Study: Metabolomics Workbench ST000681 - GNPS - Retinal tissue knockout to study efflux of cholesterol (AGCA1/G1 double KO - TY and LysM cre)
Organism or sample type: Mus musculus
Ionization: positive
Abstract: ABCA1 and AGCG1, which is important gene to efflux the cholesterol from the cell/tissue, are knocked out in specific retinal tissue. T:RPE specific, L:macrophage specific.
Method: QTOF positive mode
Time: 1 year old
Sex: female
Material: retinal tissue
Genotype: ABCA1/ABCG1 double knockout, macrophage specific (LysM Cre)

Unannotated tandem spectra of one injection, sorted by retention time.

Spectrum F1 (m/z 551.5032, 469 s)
mz,height
57.0733,1
71.0870,1
121.0273,1
149.0236,85
167.0350,7
239.2363,3
279.1595,6
391.2846,23
549.7557,1
551.5016,100

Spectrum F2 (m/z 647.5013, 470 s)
mz,height
262.2490,1
551.5034,12
588.5545,1
591.4965,100
606.3236,3
606.5850,1
647.5019,15

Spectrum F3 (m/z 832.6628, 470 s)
mz,height
184.0734,29
591.4969,18
628.5436,7
633.5797,58
647.4996,4
774.6000,46
813.5585,5
813.5972,4
813.6859,100
832.6599,32

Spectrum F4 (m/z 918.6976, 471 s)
mz,height
184.0730,22
591.4941,3
633.5799,10
774.5920,7
774.6353,2
813.6846,23
832.5856,4
832.6622,20
842.6625,100
918.6937,34

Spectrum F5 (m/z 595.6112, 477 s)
mz,height
252.2691,6
264.2694,58
265.2722,21
282.2796,9
292.3008,11
293.3042,4
558.5573,7
559.5630,9
576.5726,58
577.5764,100

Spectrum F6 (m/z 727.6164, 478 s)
mz,height
59.0627,36
552.3375,9
608.3943,10
617.5220,45
617.5729,12
652.6337,100
664.4556,36
669.5370,76
681.6394,7
681.6866,33

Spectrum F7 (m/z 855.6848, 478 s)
mz,height
608.3863,12
617.5145,36
617.5713,12
652.6374,82
664.4584,35
669.5425,58
681.6907,35
727.6013,100
799.5408,61
855.6890,63

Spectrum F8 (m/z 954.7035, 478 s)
mz,height
652.6376,39
664.4567,15
669.5386,25
681.6804,15
727.6039,47
756.5054,18
799.5453,60
855.6147,100
855.6933,80
954.7070,79

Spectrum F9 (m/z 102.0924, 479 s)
mz,height
57.0728,2
58.0687,7
59.9073,1
60.0478,100
60.0842,38
74.0983,3
84.0837,1

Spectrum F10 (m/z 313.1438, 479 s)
mz,height
65.0399,2
91.0564,22
121.0294,2
149.0237,100
158.9622,2
181.9762,3
205.0085,2
205.0849,12
205.1750,1
313.1450,5

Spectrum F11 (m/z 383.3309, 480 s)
mz,height
149.0200,5
279.0926,9
279.1793,3
301.1395,28
337.2124,6
352.3590,16
366.2643,52
380.2337,4
380.2753,19
383.3324,100

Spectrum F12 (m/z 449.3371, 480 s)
mz,height
59.0637,100
301.1403,19
352.2430,2
352.3531,4
366.2405,2
366.2648,10
380.2810,7
383.1463,4
383.3326,47
449.3399,27

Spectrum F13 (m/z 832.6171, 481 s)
mz,height
385.2738,5
392.2904,2
635.5392,2
667.5260,100
668.5309,1
776.5573,12
789.5670,1
829.6835,1
832.6187,44

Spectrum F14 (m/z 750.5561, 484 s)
mz,height
88.1134,10
429.0876,8
580.5349,12
628.5850,7
628.6102,15
684.2002,57
684.5035,13
703.5981,67
721.5052,72
750.5583,100

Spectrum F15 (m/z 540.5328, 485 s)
mz,height
256.2626,10
283.2678,3
284.2954,2
301.1414,68
311.2952,8
413.2670,100
413.3274,2
523.5056,1
523.5217,1
540.5340,98

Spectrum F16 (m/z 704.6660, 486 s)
mz,height
59.0637,18
628.6085,3
642.5807,2
646.5527,3
663.5760,4
668.5233,12
668.5938,100
678.4772,4
678.6468,52
704.6664,82

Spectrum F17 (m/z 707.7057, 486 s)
mz,height
88.1127,4
628.6050,3
642.5878,3
663.5803,4
668.5286,27
668.5943,77
678.6492,37
704.5640,7
704.6624,100
707.6981,13

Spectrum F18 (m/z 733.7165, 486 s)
mz,height
88.1124,6
313.2706,3
628.6003,6
663.5857,3
668.5280,27
668.5853,69
678.4666,3
678.6530,34
704.6669,100
707.6901,15

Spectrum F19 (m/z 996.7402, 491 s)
mz,height
184.0717,8
652.5371,15
654.6168,11
760.5895,1
778.6022,25
815.7001,12
818.6647,15
837.5472,13
837.6823,100
996.7419,77

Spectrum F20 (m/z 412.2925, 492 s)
mz,height
59.0506,35
149.0232,100
175.1330,22
205.0875,23
261.1281,28
279.1033,23
380.2810,65
380.3669,23
395.2617,41
412.2977,32

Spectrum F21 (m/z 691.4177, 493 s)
mz,height
301.1395,42
310.3117,13
412.2977,9
413.2655,100
593.6075,20
622.6382,10
640.6188,47
651.5286,10
651.5591,10
691.4144,18

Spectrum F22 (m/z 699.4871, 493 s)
mz,height
301.1422,29
310.3093,6
413.2663,100
593.6073,8
601.5181,6
622.6083,10
640.6245,25
651.5268,9
691.4254,20
691.5326,8

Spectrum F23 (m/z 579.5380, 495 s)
mz,height
57.0685,1
71.0870,1
109.1001,4
123.1119,4
253.2486,3
301.1401,100

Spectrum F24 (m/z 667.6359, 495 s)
mz,height
301.1403,100
355.2838,16
383.3185,11
411.3443,20
467.4101,14
579.2943,13
579.5318,67
579.6764,5
628.5537,52
628.5988,8

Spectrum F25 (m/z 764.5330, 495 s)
mz,height
184.0717,19
301.1412,79
383.3095,15
411.3451,13
579.5370,100
623.4982,15
628.5471,31
667.5200,22
667.6525,13
764.5391,33

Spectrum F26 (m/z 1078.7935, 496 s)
mz,height
184.0740,1
863.6942,2
885.6743,30
1009.6690,36
1020.7421,22
1068.7415,100
1069.7445,4
1078.7917,8

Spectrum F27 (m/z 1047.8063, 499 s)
mz,height
125.0000,4
184.0730,100
185.0756,28
282.2799,7
651.5361,18
737.5288,5
1030.7869,18
1044.4189,45
1045.8253,5
1046.2476,5

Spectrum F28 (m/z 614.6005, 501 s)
mz,height
313.2752,35
327.2908,7
339.2907,1
341.3069,34
579.5366,100
597.5447,5

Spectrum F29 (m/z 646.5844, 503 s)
mz,height
268.3010,2
361.2737,19
591.3960,8
610.5913,1
619.5278,100
629.5521,2

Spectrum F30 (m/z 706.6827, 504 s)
mz,height
59.0635,15
341.3061,1
389.3086,1
630.6148,3
664.4586,2
670.6118,30
673.5809,2
681.6710,13
690.6019,4
706.6818,100
